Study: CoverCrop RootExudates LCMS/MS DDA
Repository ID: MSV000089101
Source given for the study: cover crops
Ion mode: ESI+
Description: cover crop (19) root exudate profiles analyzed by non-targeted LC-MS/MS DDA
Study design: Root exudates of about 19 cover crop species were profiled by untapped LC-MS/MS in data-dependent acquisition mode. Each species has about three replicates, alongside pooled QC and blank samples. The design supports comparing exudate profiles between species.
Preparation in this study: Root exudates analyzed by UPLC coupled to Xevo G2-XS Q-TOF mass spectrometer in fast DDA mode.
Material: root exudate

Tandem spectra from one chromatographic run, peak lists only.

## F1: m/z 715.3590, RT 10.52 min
'361.1425' '628'
'412.6671' '628'
'417.3279' '685'
'418.2195' '685'
'420.9263' '742'
'467.1815' '942'
'513.4396' '685'
'530.3704' '571'
'603.9853' '885'
'633.2373' '742'
'634.8284' '685'
'670.4300' '571'
'680.1572' '600'
'684.4073' '999'

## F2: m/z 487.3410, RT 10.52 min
'89.0562' '423'
'89.0681' '356'
'96.9252' '999'
'164.9211' '711'
'191.0296' '372'
'237.1505' '423'
'292.1687' '389'
'331.1692' '423'
'334.1587' '406'
'352.2978' '846'
'365.1554' '575'
'367.0533' '372'
'369.2997' '406'
'376.1669' '356'

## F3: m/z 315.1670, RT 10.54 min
'109.0988' '189'
'121.0697' '149'
'189.0939' '356'
'201.0984' '145'
'214.1508' '207'
'219.1078' '240'
'227.1001' '167'
'227.1133' '203'
'227.1258' '211'
'255.1381' '153'
'259.1725' '182'
'260.1550' '145'
'269.1393' '185'
'313.1834' '999'

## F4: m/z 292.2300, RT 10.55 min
'95.0906' '545'
'105.0810' '560'
'109.1121' '666'
'119.0822' '394'
'119.0926' '469'
'143.0401' '454'
'186.0471' '424'
'206.1580' '348'
'216.0956' '363'
'233.2031' '348'
'250.1671' '454'
'250.2125' '999'
'250.9717' '454'
'251.0855' '484'

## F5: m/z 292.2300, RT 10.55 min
'105.0754' '423'
'123.0856' '576'
'139.0469' '829'
'154.1245' '474'
'163.1500' '474'
'180.1352' '491'
'194.0779' '829'
'209.9403' '457'
'222.1383' '947'
'230.1119' '457'
'251.1129' '999'
'255.1984' '643'
'275.1658' '779'
'277.0810' '491'

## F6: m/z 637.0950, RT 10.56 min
'192.1445' '277'
'246.2197' '277'
'302.0026' '291'
'337.0922' '402'
'346.3059' '569'
'383.1719' '375'
'383.2274' '416'
'435.2857' '416'
'517.2224' '999'
'563.8177' '388'
'597.0490' '430'
'602.6956' '291'
'619.1415' '500'
'619.3932' '305'

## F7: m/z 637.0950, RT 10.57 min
'212.8405' '107'
'261.0290' '74'
'267.0140' '119'
'292.2170' '99'
'319.2293' '152'
'377.6642' '78'
'412.1623' '82'
'475.1659' '82'
'538.3422' '78'
'543.3120' '168'
'592.2719' '86'
'599.1516' '94'
'625.3571' '99'
'637.1014' '999'

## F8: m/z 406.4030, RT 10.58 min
'100.1116' '217'
'173.0125' '326'
'187.1188' '315'
'197.1310' '272'
'257.1465' '261'
'277.2356' '293'
'285.1352' '239'
'303.2292' '206'
'306.2483' '239'
'365.2074' '217'
'365.3269' '261'
'367.2049' '999'
'370.2894' '206'
'374.1972' '261'

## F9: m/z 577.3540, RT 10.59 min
'213.1214' '210'
'266.1344' '210'
'314.2747' '219'
'363.7975' '256'
'421.3415' '219'
'444.2169' '201'
'479.2777' '265'
'532.8540' '237'
'536.9750' '201'
'542.3592' '256'
'548.3629' '219'
'559.4557' '292'
'560.4481' '201'
'577.3546' '999'

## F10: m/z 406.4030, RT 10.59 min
'109.0326' '287'
'112.9943' '350'
'139.0314' '325'
'160.1124' '287'
'221.1444' '687'
'237.1557' '275'
'238.1163' '262'
'265.0347' '400'
'295.0238' '437'
'319.2159' '300'
'320.1462' '549'
'365.1922' '708'
'365.2407' '999'
'366.1891' '287'

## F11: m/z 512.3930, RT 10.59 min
'89.0617' '999'
'133.0925' '792'
'159.0844' '233'
'177.1137' '965'
'222.1362' '215'
'238.1105' '241'
'291.1984' '224'
'303.1763' '241'
'327.1991' '414'
'346.3604' '284'
'397.2440' '491'
'425.1930' '241'
'467.2226' '284'
'472.0753' '207'

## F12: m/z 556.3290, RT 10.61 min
'89.0590' '681'
'123.9430' '477'
'133.0816' '999'
'133.0902' '727'
'177.1114' '954'
'197.1603' '863'
'206.8976' '500'
'213.1097' '568'
'221.1236' '750'
'356.8310' '659'
'371.2234' '500'
'468.1621' '568'
'474.0845' '659'
'527.6969' '568'

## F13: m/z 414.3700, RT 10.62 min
'148.0091' '999'
'167.0282' '526'
'185.0938' '631'
'193.0864' '526'
'228.1284' '578'
'267.1759' '578'
'282.2893' '657'
'298.0393' '526'
'310.1894' '526'
'326.9645' '526'
'374.2981' '631'
'375.2995' '552'
'396.3244' '526'
'397.2533' '526'

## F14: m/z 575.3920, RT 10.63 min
'81.0681' '739'
'116.0796' '608'
'235.1265' '500'
'236.0943' '543'
'415.1367' '934'
'445.1968' '521'
'446.8263' '803'
'447.2939' '521'
'461.7704' '543'
'488.3548' '999'
'493.1099' '521'
'529.0608' '543'
'535.2559' '565'
'549.0043' '651'

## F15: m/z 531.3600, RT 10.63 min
'102.0915' '469'
'202.1428' '134'
'211.0544' '106'
'247.1574' '117'
'263.1000' '117'
'289.1108' '117'
'311.2926' '999'
'325.9160' '173'
'327.8304' '123'
'363.1135' '156'
'414.1269' '112'
'416.1499' '134'
'417.2993' '128'
'484.2991' '128'

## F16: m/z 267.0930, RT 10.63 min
'81.0692' '118'
'95.0813' '104'
'95.0887' '71'
'98.9838' '999'
'98.9935' '128'
'109.1041' '118'
'117.0719' '90'
'211.0737' '66'
'211.1356' '112'
'211.1527' '71'
'225.1581' '93'
'236.1040' '85'
'239.1146' '85'
'240.0143' '71'

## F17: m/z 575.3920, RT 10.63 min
'145.0964' '247'
'216.9193' '308'
'230.1144' '321'
'263.9459' '222'
'344.9537' '604'
'411.8192' '308'
'483.1827' '506'
'534.2845' '222'
'535.4478' '999'
'539.4327' '222'
'558.1625' '296'

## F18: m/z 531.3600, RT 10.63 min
'102.0930' '546'
'142.0876' '340'
'178.1101' '288'
'214.1447' '350'
'311.2991' '999'
'347.1600' '309'
'348.2246' '268'
'373.3506' '268'
'408.3477' '422'
'477.3690' '340'
'485.1368' '360'
'491.2170' '309'
'514.3322' '402'
'515.2048' '350'

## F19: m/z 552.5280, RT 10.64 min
'117.9673' '101'
'170.1547' '999'
'199.0125' '166'
'237.2052' '118'
'249.0814' '122'
'260.9008' '203'
'366.3712' '207'
'381.0395' '101'
'420.0148' '109'
'473.3341' '247'
'479.2221' '203'
'502.8987' '109'
'535.5226' '203'
'536.5408' '182'

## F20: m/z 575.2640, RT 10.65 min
'117.0938' '558'
'253.1740' '646'
'332.2222' '558'
'346.2633' '588'
'348.2862' '911'
'359.2234' '529'
'360.9550' '999'
'372.8447' '588'
'397.7468' '646'
'476.2910' '705'
'479.3289' '558'
'515.8881' '529'
'521.3805' '970'
'531.4822' '529'

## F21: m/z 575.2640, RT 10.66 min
'133.0943' '515'
'177.1395' '312'
'221.0605' '811'
'231.0968' '312'
'253.1472' '359'
'265.1461' '328'
'304.1654' '452'
'358.8996' '374'
'375.1873' '343'
'381.1060' '577'
'434.9869' '374'
'473.4184' '500'
'530.2278' '999'
'535.2892' '328'

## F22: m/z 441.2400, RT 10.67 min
'110.0304' '92'
'123.0402' '123'
'124.0568' '76'
'137.0534' '63'
'137.0620' '192'
'273.0790' '999'
'274.0793' '132'
'274.0971' '99'
'285.1951' '40'
'308.0588' '39'
'337.1631' '42'
'379.2947' '39'
'401.2028' '76'
'414.0893' '42'

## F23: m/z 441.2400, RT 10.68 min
'109.0360' '54'
'110.0339' '51'
'110.0408' '30'
'137.0602' '210'
'158.1187' '28'
'168.0405' '35'
'179.9602' '28'
'187.0076' '27'
'253.1207' '29'
'272.0727' '43'
'273.0783' '999'
'274.0817' '75'
'401.2101' '37'
'441.2426' '59'

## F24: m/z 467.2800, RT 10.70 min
'58.0725' '440'
'142.9128' '546'
'163.0085' '573'
'187.0814' '999'
'259.0735' '453'
'280.8758' '346'
'331.1971' '373'
'344.2373' '666'
'344.8286' '733'
'356.1465' '480'
'406.1633' '493'
'420.4640' '746'
'427.2225' '386'
'450.3495' '386'

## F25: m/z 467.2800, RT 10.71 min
'142.1241' '245'
'195.1226' '283'
'200.0666' '481'
'208.1036' '226'
'211.1198' '283'
'221.1902' '236'
'301.1865' '368'
'308.2953' '311'
'313.1121' '254'
'383.2257' '236'
'385.1817' '862'
'385.1949' '999'
'426.2562' '396'
'427.1865' '415'

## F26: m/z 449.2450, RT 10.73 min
'135.1183' '519'
'144.0753' '459'
'159.0806' '400'
'191.1405' '419'
'199.1635' '400'
'231.0999' '379'
'237.1480' '379'
'260.8559' '419'
'299.2090' '400'
'317.1957' '419'
'360.3340' '500'
'368.2132' '379'
'408.2183' '419'
'408.2639' '999'

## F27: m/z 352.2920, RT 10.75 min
'79.0563' '224'
'81.0676' '664'
'81.0727' '465'
'95.0876' '999'
'107.0858' '322'
'109.1019' '996'
'119.0879' '449'
'121.1057' '372'
'123.1173' '394'
'133.1032' '378'
'135.1100' '200'
'135.1228' '347'
'141.1355' '193'
'335.3242' '359'

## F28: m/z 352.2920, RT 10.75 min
'67.0601' '382'
'81.0706' '675'
'91.0542' '185'
'91.0629' '198'
'93.0747' '254'
'95.0847' '999'
'95.0912' '499'
'109.0949' '175'
'109.1022' '772'
'122.1075' '198'
'123.1131' '211'
'133.1000' '277'
'135.1189' '326'
'153.1380' '167'

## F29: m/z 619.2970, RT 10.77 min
'113.0655' '139'
'134.9559' '228'
'277.1084' '117'
'278.1674' '128'
'304.2043' '228'
'359.0152' '117'
'478.8329' '128'
'491.3315' '145'
'533.2336' '145'
'558.4008' '139'
'562.3717' '217'
'565.4424' '195'
'583.3216' '184'
'619.2947' '999'

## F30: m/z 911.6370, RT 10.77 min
'247.1306' '61'
'439.2355' '64'
'593.5854' '64'
'634.0733' '91'
'694.6279' '81'
'724.9715' '78'
'746.2242' '64'
'761.1728' '74'
'788.3970' '68'
'825.9528' '64'
'846.1512' '71'
'872.0856' '64'
'911.6460' '999'
